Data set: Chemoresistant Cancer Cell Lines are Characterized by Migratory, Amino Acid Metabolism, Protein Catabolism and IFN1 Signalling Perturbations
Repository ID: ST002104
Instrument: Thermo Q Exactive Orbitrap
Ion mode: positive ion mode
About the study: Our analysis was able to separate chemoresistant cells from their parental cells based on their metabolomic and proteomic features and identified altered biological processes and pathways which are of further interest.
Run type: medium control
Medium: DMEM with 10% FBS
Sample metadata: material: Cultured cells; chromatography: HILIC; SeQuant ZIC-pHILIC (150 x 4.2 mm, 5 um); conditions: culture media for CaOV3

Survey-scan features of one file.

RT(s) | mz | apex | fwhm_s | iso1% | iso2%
755 | 124.0870 | 1.0e6 | 24 | - | -
755 | 149.0231 | 8.1e5 | 9 | - | -
755 | 128.9534 | 7.4e5 | 7 | - | -
755 | 146.9644 | 7.2e5 | 6 | - | -
755 | 333.8116 | 5.0e5 | 6 | - | -
757 | 375.2389 | 7.2e5 | 12 | - | -
758 | 194.0845 | 1.2e6 | 25 | - | -
758 | 146.9569 | 8.4e5 | 14 | - | -
759 | 203.0527 | 1.0e6 | 10 | - | -
759 | 144.9385 | 8.7e5 | 7 | - | -
759 | 322.8275 | 6.7e5 | 25 | - | -
760 | 144.9629 | 1.9e6 | 17 | - | -
760 | 144.9356 | 1.0e6 | 32 | - | -
760 | 146.9606 | 7.6e5 | 22 | - | -
760 | 186.1239 | 6.8e5 | 25 | - | -
760 | 163.1093 | 6.4e5 | 15 | - | -
760 | 279.1593 | 4.9e5 | 8 | - | -
761 | 145.0052 | 1.8e6 | 13 | - | -
761 | 951.1510 | 1.6e6 | 6 | - | -
761 | 95.0605 | 1.1e6 | 58 | - | -
761 | 212.1341 | 8.4e5 | 7 | - | -
761 | 147.0029 | 8.1e5 | 6 | - | -
761 | 212.0621 | 7.2e5 | 8 | - | -
761 | 90.0551 | 6.4e5 | 26 | - | -
761 | 299.0363 | 6.1e5 | 6 | - | -
761 | 246.8761 | 5.7e5 | 6 | - | -
761 | 444.2129 | 4.9e5 | 6 | - | -
761 | 372.7504 | 4.7e5 | 7 | - | -
762 | 144.9703 | 3.0e6 | 109 | - | -
762 | 855.8374 | 1.7e6 | 10 | - | -
762 | 161.0921 | 1.1e6 | 17 | - | -
762 | 440.1559 | 7.4e5 | 11 | - | -
763 | 344.1338 | 1.5e6 | 15 | - | -
763 | 145.0261 | 1.0e6 | 15 | - | -
763 | 500.7121 | 7.9e5 | 19 | - | -
763 | 315.1582 | 7.3e5 | 30 | - | -
763 | 228.2686 | 6.8e5 | 28 | - | -
763 | 351.2498 | 6.8e5 | 11 | - | -
764 | 104.9590 | 5.0e5 | 47 | - | -
764 | 212.0130 | 4.6e5 | 22 | - | -
765 | 366.1156 | 7.6e5 | 16 | - | -
765 | 305.2283 | 6.8e5 | 17 | - | -
765 | 285.1372 | 5.6e5 | 12 | - | -
765 | 250.0509 | 3.4e6 | 43 | - | -
765 | 134.0813 | 1.9e6 | 16 | - | -
765 | 144.9593 | 1.4e6 | 5 | - | -
765 | 273.0406 | 1.1e6 | 25 | - | -
765 | 210.8989 | 1.1e6 | 53 | - | -
765 | 233.9274 | 7.5e5 | 7 | - | -
765 | 275.0389 | 7.4e5 | 21 | - | -
765 | 225.1315 | 6.6e5 | 53 | - | -
765 | 227.1873 | 6.5e5 | 21 | - | -
765 | 473.1771 | 5.5e5 | 10 | - | -
765 | 172.1163 | 5.1e5 | 15 | - | -
766 | 226.0449 | 2.1e6 | 26 | - | -
766 | 349.2646 | 1.6e6 | 10 | - | -
766 | 314.0847 | 9.4e5 | 22 | - | -
766 | 391.2836 | 9.2e5 | 51 | - | -
766 | 212.0557 | 8.3e5 | 15 | - | -
766 | 415.1510 | 6.7e5 | 14 | - | -
766 | 277.2295 | 6.3e5 | 10 | - | -
766 | 211.9128 | 5.2e5 | 5 | - | -
766 | 319.1685 | 5.0e5 | 8 | - | -
767 | 171.0892 | 7.1e5 | 22 | - | -
767 | 423.1828 | 6.2e5 | 4 | - | -
767 | 600.4040 | 4.9e5 | 18 | - | -
767 | 262.1286 | 4.8e5 | 6 | - | -
767 | 158.1652 | 4.6e5 | 21 | - | -
768 | 385.1368 | 1.2e6 | 13 | - | -
768 | 150.0585 | 8.7e5 | 25 | - | -
768 | 126.1027 | 5.2e5 | 14 | - | -
768 | 272.2333 | 4.8e5 | 8 | - | -
769 | 285.0301 | 2.1e6 | 18 | - | -
769 | 287.0279 | 1.2e6 | 18 | - | -
769 | 220.0371 | 9.8e5 | 17 | - | -
769 | 91.0542 | 7.6e5 | 15 | - | -
769 | 266.1232 | 6.2e5 | 15 | - | -
769 | 146.0752 | 4.9e5 | 9 | - | -
769 | 222.1123 | 4.8e5 | 15 | - | -
770 | 153.0758 | 1.2e6 | 10 | - | -
770 | 128.0708 | 1.1e6 | 20 | - | -
770 | 223.1077 | 1.1e6 | 10 | - | -
770 | 174.0851 | 1.0e6 | 16 | - | -
770 | 213.1230 | 5.4e5 | 36 | - | -
771 | 107.0491 | 8.9e5 | 14 | - | -
771 | 350.0880 | 6.0e5 | 11 | - | -
771 | 222.0974 | 4.9e5 | 9 | - | -
772 | 182.0946 | 1.4e6 | 14 | - | -
772 | 182.0594 | 1.3e6 | 18 | - | -
772 | 118.0652 | 1.1e6 | 15 | - | -
772 | 145.0994 | 1.0e6 | 11 | - | -
772 | 229.1813 | 8.4e5 | 22 | - | -
772 | 182.1450 | 7.9e5 | 16 | - | -
772 | 146.9645 | 7.3e5 | 9 | - | -
772 | 175.0999 | 5.5e5 | 6 | - | -
772 | 182.0198 | 5.3e5 | 13 | - | -
772 | 150.1124 | 4.8e5 | 21 | - | -
773 | 182.0981 | 2.2e6 | 18 | - | -
773 | 197.0896 | 1.8e6 | 22 | - | -
773 | 328.1060 | 1.6e6 | 14 | - | -
